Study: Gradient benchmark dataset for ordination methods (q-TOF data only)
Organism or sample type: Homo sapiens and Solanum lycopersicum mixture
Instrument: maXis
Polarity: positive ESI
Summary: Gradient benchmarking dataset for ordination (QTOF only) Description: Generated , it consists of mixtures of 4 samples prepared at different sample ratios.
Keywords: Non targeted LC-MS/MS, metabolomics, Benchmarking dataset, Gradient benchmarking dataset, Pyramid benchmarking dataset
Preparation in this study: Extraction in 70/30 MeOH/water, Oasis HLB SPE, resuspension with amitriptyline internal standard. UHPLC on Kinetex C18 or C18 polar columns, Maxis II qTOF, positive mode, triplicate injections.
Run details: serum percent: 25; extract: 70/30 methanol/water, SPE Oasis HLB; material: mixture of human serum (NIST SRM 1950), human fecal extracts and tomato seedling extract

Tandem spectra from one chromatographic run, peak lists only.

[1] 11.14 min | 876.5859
262.2521 : 100,
516.4767 : 45,
534.4855 : 35,
263.2564 : 23,
518.4832 : 17,
280.2573 : 14,
517.4797 : 13,
245.2229 : 13,
858.6072 : 11,
250.2525 : 11,
535.4933 : 9,
233.2310 : 8,
504.4742 : 8,
696.5323 : 7

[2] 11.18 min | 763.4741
184.0725 : 100,
185.0752 : 19,
195.0028 : 6,
651.4582 : 5,
133.0999 : 5,
760.5939 : 5,
507.2574 : 5,
313.2706 : 4,
104.1056 : 4

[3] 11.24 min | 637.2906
559.2677 : 100,
619.2941 : 67,
560.2734 : 36,
587.2711 : 31,
620.2958 : 25,
561.2836 : 12,
473.2327 : 9,
588.2675 : 9,
549.2834 : 9,
605.2727 : 8,
515.2455 : 7,
577.2880 : 7,
591.2863 : 7,
499.2076 : 7

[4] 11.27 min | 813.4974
184.0725 : 100,
185.0752 : 9,
519.2911 : 8,
535.2968 : 4

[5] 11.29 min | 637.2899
559.2704 : 100,
619.2921 : 52,
560.2723 : 36,
620.2957 : 22,
587.2656 : 22,
473.2342 : 8,
561.2754 : 8,
588.2690 : 8,
621.2985 : 5,
549.2808 : 5,
459.2208 : 5,
503.2441 : 4

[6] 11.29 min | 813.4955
184.0724 : 100,
519.2937 : 11,
535.2862 : 11,
185.0764 : 8,
124.9989 : 4

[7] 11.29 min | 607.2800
547.2703 : 100,
548.2741 : 44,
461.2327 : 13,
460.2281 : 12,
505.2222 : 7,
549.2760 : 6,
459.2189 : 5,
462.2402 : 5,
495.4096 : 5,
579.3063 : 5,
575.2599 : 5,
519.2393 : 5

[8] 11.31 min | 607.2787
547.2693 : 100,
548.2733 : 41,
461.2310 : 11,
460.2246 : 10,
549.2741 : 7,
575.2653 : 7,
459.2175 : 6,
505.2210 : 5,
579.2889 : 5,
462.2371 : 5,
578.2524 : 4,
447.2162 : 4

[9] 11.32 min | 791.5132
335.2576 : 100,
184.0723 : 52,
277.2187 : 49,
351.2514 : 35,
336.2573 : 28,
179.1385 : 27,
121.1024 : 26,
611.4621 : 26,
259.2058 : 25,
612.4778 : 17,
352.2480 : 14,
147.1176 : 13,
161.1302 : 12,
277.1768 : 11

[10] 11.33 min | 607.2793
547.2699 : 100,
548.2726 : 36,
461.2318 : 12,
460.2247 : 10,
549.2755 : 7,
575.2645 : 6,
459.2183 : 5,
505.2236 : 5,
579.2960 : 5,
519.2391 : 4

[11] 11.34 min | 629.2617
517.3827 : 100,
147.1149 : 43,
335.2527 : 42,
518.3798 : 37,
351.2467 : 31,
260.2160 : 30,
134.9834 : 27,
496.4022 : 27,
125.0939 : 26,
165.1273 : 25,
112.0999 : 24,
531.3915 : 23,
448.2201 : 23,
112.8836 : 21

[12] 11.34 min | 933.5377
313.2740 : 100,
589.4799 : 88,
681.3522 : 67,
655.3300 : 63,
277.2162 : 53,
351.2509 : 47,
590.4844 : 41,
179.1401 : 34,
305.9834 : 27,
682.3537 : 27,
278.2150 : 24,
629.2647 : 21,
135.1167 : 20,
314.2723 : 20
